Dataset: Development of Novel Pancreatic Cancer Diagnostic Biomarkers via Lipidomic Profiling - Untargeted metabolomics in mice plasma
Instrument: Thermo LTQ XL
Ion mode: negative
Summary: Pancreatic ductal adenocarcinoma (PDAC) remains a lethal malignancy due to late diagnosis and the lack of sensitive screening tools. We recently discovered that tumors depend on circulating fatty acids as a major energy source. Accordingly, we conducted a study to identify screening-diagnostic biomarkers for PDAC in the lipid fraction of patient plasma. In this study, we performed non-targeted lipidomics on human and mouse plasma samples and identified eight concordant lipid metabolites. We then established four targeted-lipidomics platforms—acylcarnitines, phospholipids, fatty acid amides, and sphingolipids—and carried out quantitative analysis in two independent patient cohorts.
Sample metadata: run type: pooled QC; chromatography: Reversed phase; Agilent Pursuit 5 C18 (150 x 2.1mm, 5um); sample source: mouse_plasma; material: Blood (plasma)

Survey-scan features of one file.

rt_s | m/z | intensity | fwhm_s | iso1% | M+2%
348 | 338.3 | 9.4e5 | 5 | 21 | -
348 | 473.3 | 5.6e5 | 5 | 29 | -
348 | 531.4 | 1.8e5 | 5 | - | -
348 | 396.3 | 1.4e5 | 4 | - | -
348 | 115.4 | 1.1e5 | 9 | - | -
348 | 146.1 | 9.5e4 | 23 | - | -
348 | 93.5 | 7.0e4 | 6 | - | -
353 | 369.3 | 6.1e4 | 6 | - | -
353 | 327.3 | 6.0e4 | 11 | - | -
353 | 250.1 | 5.9e4 | 11 | - | -
353 | 257.2 | 5.4e4 | 32 | - | -
353 | 115.4 | 8.0e4 | 11 | - | -
353 | 285.2 | 6.0e4 | 20 | - | -
353 | 243.2 | 5.5e4 | 3 | - | -
356 | 139.0 | 5.6e4 | 15 | - | -
356 | 271.2 | 5.4e4 | 10 | - | -
357 | 719.6 | 2.8e5 | 5 | 44 | 25
357 | 729.6 | 2.3e5 | 5 | 49 | -
357 | 398.3 | 1.5e5 | 4 | - | -
357 | 778.6 | 9.7e4 | 4 | - | -
357 | 533.3 | 9.1e4 | 4 | - | -
359 | 709.6 | 5.3e4 | 3 | - | -
359 | 699.6 | 1.0e5 | 5 | 49 | -
361 | 113.0 | 1.7e5 | 30 | - | -
361 | 299.3 | 6.9e4 | 20 | - | -
361 | 249.0 | 6.0e4 | 9 | - | -
362 | 366.3 | 2.5e5 | 5 | 24 | -
362 | 501.3 | 2.1e5 | 5 | 31 | -
362 | 115.4 | 8.0e4 | 11 | - | -
362 | 525.3 | 5.2e4 | 3 | - | -
364 | 370.3 | 7.9e4 | 4 | - | -
364 | 415.3 | 6.8e4 | 3 | - | -
364 | 643.6 | 2.0e5 | 6 | 47 | 27
364 | 271.2 | 4.5e4 | 4 | - | -
365 | 653.6 | 2.3e5 | 6 | 41 | -
366 | 229.2 | 5.0e4 | 20 | - | -
366 | 467.3 | 6.7e4 | 12 | - | -
366 | 369.3 | 5.9e4 | 6 | - | -
367 | 447.3 | 7.9e4 | 4 | - | -
369 | 380.4 | 5.4e5 | 6 | 25 | -
369 | 515.4 | 3.7e5 | 6 | 35 | -
369 | 398.3 | 2.9e5 | 5 | 22 | -
369 | 533.3 | 1.6e5 | 5 | - | -
370 | 549.3 | 1.3e5 | 6 | 41 | -
370 | 414.3 | 2.5e5 | 5 | 28 | -
370 | 370.3 | 9.5e4 | 5 | - | -
371 | 745.5 | 8.2e4 | 6 | - | -
373 | 465.3 | 3.7e4 | 13 | - | -
373 | 271.2 | 3.6e4 | 14 | - | -
374 | 243.2 | 3.5e4 | 11 | - | -
375 | 501.3 | 1.9e5 | 5 | 32 | -
375 | 366.3 | 2.4e5 | 5 | 23 | -
378 | 313.3 | 3.3e4 | 9 | - | -
378 | 201.1 | 2.7e4 | 8 | - | -
378 | 760.6 | 4.4e4 | 3 | - | -
378 | 299.3 | 4.0e4 | 12 | - | -
378 | 285.2 | 4.0e4 | 11 | - | -
378 | 77.2 | 2.9e4 | 12 | - | -
381 | 733.5 | 2.8e4 | 3 | - | -
381 | 824.5 | 2.6e4 | 4 | - | -
381 | 239.1 | 2.3e4 | 4 | - | -
384 | 115.4 | 4.0e4 | 17 | - | -
384 | 115.4 | 3.2e4 | 5 | - | -
386 | 380.4 | 1.3e6 | 6 | 26 | 3
386 | 515.4 | 7.6e5 | 6 | 34 | 5
386 | 336.4 | 4.1e4 | 4 | - | -
388 | 744.6 | 2.3e5 | 6 | 46 | -
388 | 383.4 | 5.0e4 | 7 | - | -
388 | 600.5 | 5.0e4 | 5 | - | -
388 | 698.6 | 3.1e4 | 2 | - | -
389 | 800.5 | 5.6e4 | 7 | 46 | -
393 | 173.0 | 2.3e5 | 38 | - | -
393 | 115.4 | 3.9e4 | 9 | - | -
393 | 850.6 | 3.7e4 | 5 | - | -
393 | 138.0 | 3.0e4 | 12 | - | -
393 | 93.5 | 2.5e4 | 6 | - | -
393 | 257.2 | 2.5e4 | 5 | - | -
394 | 173.1 | 3.0e4 | 12 | - | -
395 | 285.2 | 2.2e4 | 3 | - | -
396 | 201.0 | 2.3e4 | 9 | - | -
396 | 250.1 | 7.8e4 | 72 | - | -
397 | 826.6 | 7.6e4 | 6 | 44 | -
397 | 115.4 | 3.2e4 | 14 | - | -
398 | 187.0 | 1.0e5 | 34 | - | -
399 | 207.0 | 2.7e4 | 5 | - | -
400 | 175.0 | 8.0e4 | 29 | - | -
400 | 423.3 | 4.7e4 | 5 | - | -
400 | 160.9 | 3.2e4 | 17 | - | -
400 | 449.3 | 2.3e4 | 3 | - | -
400 | 487.4 | 2.2e4 | 3 | - | -
401 | 193.0 | 3.5e4 | 15 | - | -
403 | 239.1 | 3.1e4 | 37 | - | -
403 | 299.3 | 2.6e4 | 8 | - | -
403 | 285.2 | 2.3e4 | 6 | - | -
403 | 313.3 | 2.1e4 | 4 | - | -
403 | 257.2 | 2.1e4 | 6 | - | -
403 | 747.6 | 1.5e5 | 5 | 44 | -
403 | 659.5 | 3.2e4 | 3 | - | -
405 | 146.1 | 2.8e4 | 17 | - | -
407 | 115.4 | 3.0e4 | 25 | - | -
408 | 850.6 | 5.2e4 | 8 | - | -
408 | 138.0 | 1.9e4 | 7 | - | -
409 | 153.0 | 2.1e4 | 17 | - | -
410 | 103.0 | 1.7e5 | 18 | - | -
410 | 207.0 | 3.2e4 | 17 | - | -
410 | 851.6 | 3.0e4 | 6 | - | -
410 | 539.3 | 2.3e4 | 3 | - | -
410 | 138.0 | 2.1e4 | 7 | - | -
410 | 77.3 | 2.1e4 | 9 | - | -
411 | 513.3 | 3.9e4 | 6 | - | -
412 | 762.5 | 1.0e5 | 5 | 45 | -
413 | 171.0 | 1.7e4 | 27 | - | -
415 | 356.3 | 3.3e4 | 6 | - | -
415 | 582.5 | 1.5e5 | 6 | 40 | -
415 | 138.0 | 1.8e4 | 11 | - | -
416 | 826.6 | 5.7e4 | 7 | 50 | -
419 | 138.0 | 1.5e4 | 6 | - | -
420 | 738.5 | 4.3e4 | 6 | 48 | -
422 | 111.0 | 4.8e4 | 39 | - | -
427 | 802.6 | 6.9e4 | 11 | 51 | -
427 | 764.5 | 3.1e4 | 7 | 49 | -
430 | 714.5 | 5.7e4 | 6 | 47 | -
430 | 279.2 | 1.6e4 | 5 | - | -
430 | 115.4 | 2.0e4 | 4 | - | -
430 | 93.5 | 1.8e4 | 5 | - | -
432 | 77.3 | 1.8e4 | 10 | - | -
434 | 103.0 | 1.5e5 | 19 | - | -
434 | 187.0 | 1.2e5 | 5 | - | -
434 | 207.0 | 4.2e4 | 3 | - | -
435 | 175.0 | 9.7e4 | 6 | - | -
435 | 828.6 | 4.8e4 | 7 | - | -
436 | 193.0 | 7.2e4 | 3 | - | -
437 | 584.5 | 7.6e4 | 4 | - | -
437 | 746.5 | 1.3e5 | 6 | - | -
439 | 521.3 | 1.4e5 | 6 | - | -
439 | 740.5 | 1.2e5 | 5 | - | -
440 | 495.3 | 5.4e5 | 11 | 31 | -
440 | 772.5 | 1.7e5 | 5 | - | -
440 | 411.4 | 1.2e5 | 7 | - | -
441 | 113.0 | 2.7e5 | 8 | - | -
441 | 243.2 | 1.2e5 | 7 | - | -
441 | 257.2 | 1.1e5 | 13 | - | -
441 | 369.3 | 9.7e4 | 5 | - | -
443 | 722.5 | 1.5e6 | 6 | 42 | 13
443 | 469.3 | 7.4e5 | 9 | 30 | -
444 | 303.2 | 1.9e5 | 6 | - | -
444 | 764.5 | 1.1e5 | 2 | - | -
444 | 215.0 | 1.2e5 | 4 | - | -
445 | 115.4 | 2.1e5 | 5 | - | -
445 | 146.1 | 2.0e5 | 8 | - | -
445 | 115.4 | 1.6e5 | 10 | - | -
445 | 93.5 | 1.3e5 | 6 | - | -
446 | 748.5 | 5.3e5 | 5 | 48 | -
446 | 515.4 | 1.8e5 | 4 | - | -
446 | 115.4 | 1.6e5 | 6 | - | -
446 | 299.3 | 1.5e5 | 11 | - | -
446 | 369.3 | 1.1e5 | 4 | - | -
446 | 313.3 | 1.7e5 | 10 | - | -
446 | 327.3 | 1.6e5 | 11 | - | -
446 | 285.2 | 1.5e5 | 12 | - | -
446 | 341.3 | 1.4e5 | 11 | - | -
446 | 453.4 | 1.3e5 | 9 | - | -
446 | 439.4 | 1.3e5 | 11 | - | -
446 | 169.0 | 1.2e5 | 27 | - | -
446 | 355.3 | 1.1e5 | 11 | - | -
447 | 271.2 | 1.2e5 | 12 | - | -
447 | 173.0 | 4.2e5 | 10 | - | -
448 | 160.9 | 6.8e4 | 4 | - | -
453 | 173.1 | 3.3e4 | 10 | - | -
454 | 816.6 | 3.4e4 | 6 | - | -
457 | 669.6 | 2.1e4 | 10 | - | -
459 | 175.0 | 7.6e4 | 34 | - | -
459 | 778.6 | 3.3e4 | 6 | - | -
460 | 145.0 | 1.4e4 | 4 | - | -
462 | 878.6 | 1.7e4 | 6 | - | -
467 | 804.6 | 7.0e4 | 10 | 45 | -
467 | 790.5 | 1.8e4 | 4 | - | -
469 | 207.0 | 3.7e4 | 24 | - | -
471 | 103.0 | 1.9e5 | 34 | - | -
471 | 138.0 | 1.9e4 | 15 | - | -
471 | 610.5 | 2.0e4 | 6 | - | -
474 | 854.6 | 4.3e4 | 9 | - | -
477 | 115.4 | 2.4e4 | 12 | - | -
477 | 766.5 | 8.1e4 | 7 | 45 | -
477 | 495.3 | 3.2e4 | 14 | - | -
477 | 855.6 | 2.5e4 | 9 | - | -
486 | 153.0 | 2.0e4 | 32 | - | -
488 | 742.5 | 5.5e4 | 9 | 44 | -
490 | 187.0 | 1.2e5 | 7 | - | -
490 | 175.0 | 9.6e4 | 6 | - | -
490 | 207.0 | 4.1e4 | 7 | - | -
490 | 145.0 | 1.9e4 | 4 | - | -
491 | 830.6 | 8.5e4 | 22 | - | -
493 | 160.9 | 3.0e4 | 8 | - | -
494 | 831.6 | 3.9e4 | 21 | - | -
494 | 193.0 | 3.3e4 | 24 | - | -
495 | 774.5 | 3.9e4 | 7 | - | -
497 | 229.1 | 2.8e4 | 15 | - | -
498 | 656.6 | 2.7e4 | 6 | - | -
498 | 271.2 | 2.4e4 | 11 | - | -
